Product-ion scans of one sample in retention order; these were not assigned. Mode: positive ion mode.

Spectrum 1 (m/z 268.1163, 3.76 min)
strong (>30%): 155.032 227.139 268.116
medium (5-30%): 86.097 227.174
weak (<5%): 86.061 114.055 181.134 182.154 222.112

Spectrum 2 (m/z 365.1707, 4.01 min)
strong (>30%): 252.084 365.169
medium (5-30%): 216.041 222.112 301.130 319.139 347.133
weak (<5%): 155.032 158.118 252.063

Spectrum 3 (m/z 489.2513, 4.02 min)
strong (>30%): 243.113
medium (5-30%): 120.081 151.050 152.058 187.123 215.118 219.149 247.144
weak (<5%): 174.128

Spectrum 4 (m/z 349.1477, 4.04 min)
strong (>30%): 142.086 200.046 219.116 285.135 303.145 331.139 331.170 349.149
medium (5-30%): 190.061 218.056

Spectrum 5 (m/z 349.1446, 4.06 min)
strong (>30%): 142.086 200.046 219.116 285.135 331.138 331.169
medium (5-30%): 149.075 218.056 303.145 349.149

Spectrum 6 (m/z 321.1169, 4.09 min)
strong (>30%): 275.114 321.113
medium (5-30%): 164.046 180.040 207.051 208.035 222.074 231.124 257.103 277.130

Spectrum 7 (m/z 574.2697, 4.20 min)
strong (>30%): 295.163 302.100
medium (5-30%): 86.097 155.032 182.079 202.084
weak (<5%): 84.081 116.071 120.081

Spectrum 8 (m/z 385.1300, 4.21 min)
strong (>30%): 212.959 270.030
medium (5-30%): 86.097 168.969 209.129 230.970 288.040
weak (<5%): 184.964 344.103 362.114

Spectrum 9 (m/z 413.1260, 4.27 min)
strong (>30%): 212.959 270.030
medium (5-30%): 168.969 213.967 288.040 326.092 372.098
weak (<5%): 301.048 312.077 390.109

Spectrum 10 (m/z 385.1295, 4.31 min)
strong (>30%): 212.959 270.030
medium (5-30%): 168.969 213.967 236.128 250.144 288.041
weak (<5%): 86.097 230.970 362.113

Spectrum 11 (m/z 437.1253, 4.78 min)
strong (>30%): 295.074 324.113
medium (5-30%): 137.023 194.081 253.064 278.108 280.087 281.058 296.118 309.090

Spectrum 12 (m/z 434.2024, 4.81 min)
strong (>30%): 274.130 320.135 342.193 388.198 434.203
medium (5-30%): 206.067 207.051 231.124 256.119 275.114

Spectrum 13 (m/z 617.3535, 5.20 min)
strong (>30%): 165.089 177.089 195.099 207.099 283.151
medium (5-30%): 163.073 239.125 253.141 269.136 301.162

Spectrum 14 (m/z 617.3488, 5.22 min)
strong (>30%): 177.088 207.099 283.151
medium (5-30%): 163.073 165.088 195.099 239.125 253.141 301.163 315.178

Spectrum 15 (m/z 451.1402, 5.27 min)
strong (>30%): 295.074 309.090 323.069 338.129
medium (5-30%): 137.023 194.081 253.063 279.079 292.123 352.187

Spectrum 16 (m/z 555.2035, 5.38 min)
strong (>30%): 483.207 501.218
medium (5-30%): 465.197 486.194 519.179
weak (<5%): 253.194 429.160 450.173 453.197

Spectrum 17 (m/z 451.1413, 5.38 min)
strong (>30%): 295.074 323.069 338.129
medium (5-30%): 202.988 251.047 251.084 253.063 269.059 279.079 292.124

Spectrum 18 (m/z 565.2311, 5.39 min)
strong (>30%): 483.207 501.218 519.228
medium (5-30%): 440.190 465.196 481.190 486.195 504.205
weak (<5%): 437.201

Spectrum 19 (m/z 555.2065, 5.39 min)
strong (>30%): 483.207 501.218
medium (5-30%): 253.196 429.161 465.196 486.195 519.179
weak (<5%): 450.174 453.195 468.181

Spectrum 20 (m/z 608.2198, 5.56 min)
strong (>30%): 357.070 549.185 567.196
medium (5-30%): 234.997 355.052 372.055 504.147 521.191 531.174 534.159

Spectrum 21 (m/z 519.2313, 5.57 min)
strong (>30%): 483.207 501.217 519.227
medium (5-30%): 86.097 440.186 465.194 481.188 486.193 494.194 504.206

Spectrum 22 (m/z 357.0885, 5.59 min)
strong (>30%): 316.061
medium (5-30%): 90.948 163.073 214.029 242.845 256.039 268.793 270.055 291.808 292.812

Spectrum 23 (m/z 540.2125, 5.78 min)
strong (>30%): 339.173 383.163
medium (5-30%): 86.097 140.016 158.026 225.105 231.171 254.084 270.078 337.157

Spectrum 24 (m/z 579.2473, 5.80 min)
strong (>30%): 515.234 533.244
medium (5-30%): 86.097 381.168 437.205 455.211 474.202 497.223 518.217 551.252

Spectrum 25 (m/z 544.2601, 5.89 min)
strong (>30%): 408.175 426.185
medium (5-30%): 253.195 390.165 406.159 424.169 440.165 444.196 462.206 462.268

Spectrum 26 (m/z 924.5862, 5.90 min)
strong (>30%): 337.253 462.268
medium (5-30%): 126.022 208.064 209.133 227.143 319.242 480.278 498.289
weak (<5%): 199.148

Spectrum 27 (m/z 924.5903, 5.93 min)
strong (>30%): 337.253 462.268
medium (5-30%): 126.022 208.065 209.133 227.143 319.243 480.279 498.286
weak (<5%): 227.178

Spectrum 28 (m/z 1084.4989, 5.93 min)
strong (>30%): 533.190 551.200
medium (5-30%): 500.155 515.180 518.165 536.176
weak (<5%): 490.172

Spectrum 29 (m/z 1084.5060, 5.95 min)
strong (>30%): 533.190 551.200
medium (5-30%): 500.157 515.181 518.165 536.179
weak (<5%): 490.172

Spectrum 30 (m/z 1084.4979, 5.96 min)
strong (>30%): 533.190 551.201
medium (5-30%): 500.156 515.180 536.177
weak (<5%): 490.170 516.184 518.168

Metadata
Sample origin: Alteromonas
MS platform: Q Exactive
This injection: extract: PPL SPE, acidified to pH 2; medium: iron-supplemented medium; genotype: wild type; method: native ESI with post-column iron addition
Project: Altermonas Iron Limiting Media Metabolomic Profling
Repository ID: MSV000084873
